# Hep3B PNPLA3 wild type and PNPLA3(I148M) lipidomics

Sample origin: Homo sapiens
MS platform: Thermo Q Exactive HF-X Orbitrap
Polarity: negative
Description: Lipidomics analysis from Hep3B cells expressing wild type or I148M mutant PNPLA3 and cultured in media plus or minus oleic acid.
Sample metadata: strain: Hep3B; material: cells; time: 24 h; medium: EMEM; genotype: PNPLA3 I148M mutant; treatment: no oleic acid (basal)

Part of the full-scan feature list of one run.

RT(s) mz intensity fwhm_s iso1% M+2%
828 1133.7038 6.9e4 13 93 -
828 888.5828 4.9e4 22 - -
828 1040.6575 4.1e4 8 73 -
829 891.6304 4.6e4 7 - -
830 1180.7576 1.1e5 7 64 28
830 839.6021 8.9e4 19 - -
830 407.1687 7.2e4 29 - -
830 891.6820 5.2e4 15 - -
831 818.5342 1.2e5 6 66 -
831 886.5213 5.6e4 6 58 -
832 848.5422 1.4e5 8 57 -
832 1480.8892 9.4e4 7 84 46
832 662.5343 5.9e4 5 - -
833 1014.7100 2.4e5 8 73 25
833 594.5476 9.8e4 7 41 -
833 916.5309 5.3e4 6 70 -
834 1438.8782 2.7e5 6 83 37
834 840.5753 2.2e5 12 51 -
834 838.5975 1.8e5 19 - -
834 962.6783 1.2e5 8 66 -
834 1218.7332 9.1e4 6 60 -
834 304.9139 8.7e4 43 - -
834 1104.7435 4.1e4 6 74 -
834 627.5319 3.0e5 7 43 9
834 868.6072 1.7e5 16 49 -
834 724.5211 1.3e5 6 53 -
835 600.5131 3.3e5 7 42 37
835 816.6206 1.3e5 10 51 -
835 749.5010 4.7e4 5 - -
836 765.5854 1.5e5 24 30 -
836 866.5889 1.4e5 11 55 -
836 636.5584 5.5e4 11 62 -
836 888.6776 5.3e4 6 67 -
836 704.5471 4.8e4 12 46 -
837 1277.8098 2.1e5 6 79 35
837 378.9183 7.2e4 33 - -
839 764.5812 3.0e5 22 - -
840 1050.6770 1.8e5 8 67 33
840 384.9354 1.5e5 23 - -
840 1227.7400 4.2e4 7 - -
841 220.8771 6.6e4 39 - -
841 221.8785 4.1e4 29 - -
842 228.9055 1.8e5 15 - -
842 271.0159 1.7e5 26 - -
842 232.9863 1.0e5 26 - -
842 316.9477 8.9e4 32 - -
842 1303.7870 7.4e4 6 65 29
842 1341.8258 5.8e4 14 97 35
842 294.9511 5.6e4 23 - -
842 520.9103 4.8e4 10 - -
842 314.1122 4.6e4 28 - -
842 624.5575 3.9e4 8 51 -
843 212.9104 1.5e5 23 - -
843 300.0964 1.2e5 32 - -
843 692.5453 7.1e4 5 40 -
843 204.9399 6.0e4 26 - -
843 219.8783 5.8e4 30 - -
843 216.8792 5.7e4 30 - -
843 822.6476 5.5e4 7 - -
843 430.0690 4.4e4 29 - -
844 868.6528 2.0e5 7 60 11
844 329.0326 1.7e5 54 - -
844 299.9190 1.6e5 37 14 -
844 936.6408 4.1e4 5 48 -
844 234.9292 4.0e4 36 - -
844 446.9056 3.9e4 24 - -
845 310.9310 9.9e4 41 - -
845 792.6071 8.1e4 21 - -
845 224.8799 4.5e4 22 - -
845 988.6944 2.6e5 7 64 29
845 904.6193 1.9e5 7 59 -
845 1159.7196 1.0e5 11 67 25
845 452.9228 4.3e4 30 - -
846 753.5772 1.5e5 15 50 -
846 726.5459 8.6e4 10 - -
846 264.9343 7.1e4 54 - -
846 736.5849 6.7e4 36 - -
846 992.5167 4.8e4 6 75 -
846 1075.8842 4.0e4 16 - -
846 275.0764 3.9e4 27 - -
847 862.5584 3.9e5 8 61 17
847 859.5841 2.0e5 18 52 19
847 1095.8529 1.8e5 19 - -
847 685.5896 1.5e5 15 55 -
847 930.5462 1.3e5 7 54 18
847 763.6046 9.3e4 22 - -
847 737.5809 7.8e4 14 36 -
847 998.5336 7.2e4 5 37 -
847 924.5295 6.6e4 6 63 -
847 862.6615 4.9e4 6 71 -
847 714.5439 3.9e4 12 - -
848 662.5736 2.1e5 6 51 14
848 730.5643 2.0e5 6 46 12
848 719.5862 7.5e4 18 - -
848 742.6319 6.3e4 19 - -
848 1126.7461 5.5e4 8 76 -
848 629.4434 5.2e4 34 - -
848 1017.8373 4.0e4 24 - -
849 752.5614 7.8e4 8 - -
849 1066.6729 5.7e4 7 64 -
849 1097.8598 5.0e4 16 - -
849 250.9646 4.9e4 28 - -
850 891.5966 1.7e5 7 64 15
850 1040.5035 5.3e4 6 60 -
850 852.5186 5.2e4 7 - -
850 1102.4750 4.0e4 5 - -
851 904.5307 2.4e5 8 50 -
851 898.5142 1.3e5 8 52 -
851 870.6224 1.0e5 52 - -
851 966.5008 7.1e4 7 58 -
851 882.5422 6.1e4 7 72 -
851 932.6391 5.0e4 14 79 -
851 768.9553 4.7e4 5 - -
851 769.4768 4.5e4 4 - -
852 972.5180 1.0e5 8 58 -
852 657.4747 6.3e4 26 50 -
852 1465.8353 5.8e4 6 88 -
852 772.5694 5.5e4 6 - -
852 853.5288 4.6e4 8 - -
852 825.6343 4.5e4 33 - -
852 227.0922 4.4e4 53 - -
853 1024.6614 3.5e5 8 64 24
853 1351.8457 1.2e5 7 83 38
853 865.5793 7.7e4 7 - -
853 202.9284 5.9e4 33 - -
853 770.6302 4.7e4 7 - -
853 232.9309 4.4e4 47 - -
854 1164.7626 3.5e5 7 55 27
854 1464.8929 7.6e4 5 - -
854 965.6211 5.8e4 5 - -
854 1232.7477 4.5e4 5 - -
855 991.6580 1.1e5 6 48 -
855 653.5480 9.2e4 6 - -
855 750.5313 9.2e4 11 57 -
855 894.6284 4.7e4 6 75 -
855 844.6081 3.4e5 13 53 42
855 590.5513 1.4e5 6 43 -
855 626.5281 1.2e5 6 42 31
855 1196.7874 1.2e5 6 67 -
855 934.6545 7.5e4 14 51 -
855 842.6334 7.4e4 9 38 -
856 840.6132 2.6e5 13 49 -
856 826.6411 2.3e5 8 54 18
856 897.6319 2.1e5 11 60 13
856 1367.8412 7.3e4 7 86 -
856 674.4849 6.6e4 83 - -
856 549.2979 5.3e4 19 - -
856 288.9364 5.2e4 42 - -
857 648.4695 4.9e4 34 - -
857 1104.5565 4.2e4 5 - -
858 939.6050 8.6e4 17 52 -
858 933.5866 6.0e4 5 - -
858 1098.5412 3.9e4 5 - -
859 871.6167 3.4e5 15 48 15
859 743.6054 2.4e5 16 - -
859 214.4610 1.1e5 7 - -
859 917.6135 6.9e4 4 - -
859 956.5622 6.6e4 4 - -
859 676.5569 5.9e4 6 - -
859 885.6309 4.9e4 15 - -
860 888.5741 2.5e5 8 53 -
860 866.6287 8.2e4 14 47 -
860 1010.5546 7.3e4 11 - -
860 1037.5748 5.6e4 11 - -
860 907.5494 4.9e4 5 - -
861 1596.2031 4.8e4 4 - -
861 486.9967 4.5e4 41 - -
862 786.5270 1.4e5 8 - -
862 1261.8145 1.4e5 6 56 -
862 942.5669 1.4e5 12 49 -
862 754.6206 8.2e4 9 - -
862 994.5977 6.6e4 14 - -
862 1031.5577 5.4e4 7 - -
863 868.6111 1.6e5 7 54 -
863 906.5454 1.0e5 7 - -
863 910.6440 9.5e4 17 - -
863 1617.2523 7.0e4 4 - -
863 1186.7387 5.7e4 5 - -
863 829.5975 4.9e4 3 - -
863 688.5886 1.8e5 6 40 -
863 1265.8098 1.3e5 9 79 -
863 1646.2342 7.3e4 8 - -
863 662.5737 6.0e4 7 - -
863 699.4966 4.2e4 36 - -
864 795.6363 3.2e5 19 50 -
864 936.5507 1.1e5 15 - -
864 819.5959 1.1e5 12 - -
864 767.6073 1.0e5 4 - -
864 991.6351 7.1e4 23 - -
864 297.1623 6.9e4 10 - -
864 1591.2363 6.8e4 9 - -
864 956.6128 6.7e4 7 - -
864 900.5409 6.1e4 9 - -
865 1643.2676 8.1e4 16 - -
865 1170.7737 5.6e4 5 - -
866 1621.2186 1.7e5 15 69 -
866 1594.1980 1.4e5 15 93 -
866 1555.2150 1.3e5 8 - -
866 942.5007 1.3e5 11 64 -
866 1558.1776 1.0e5 12 130 -
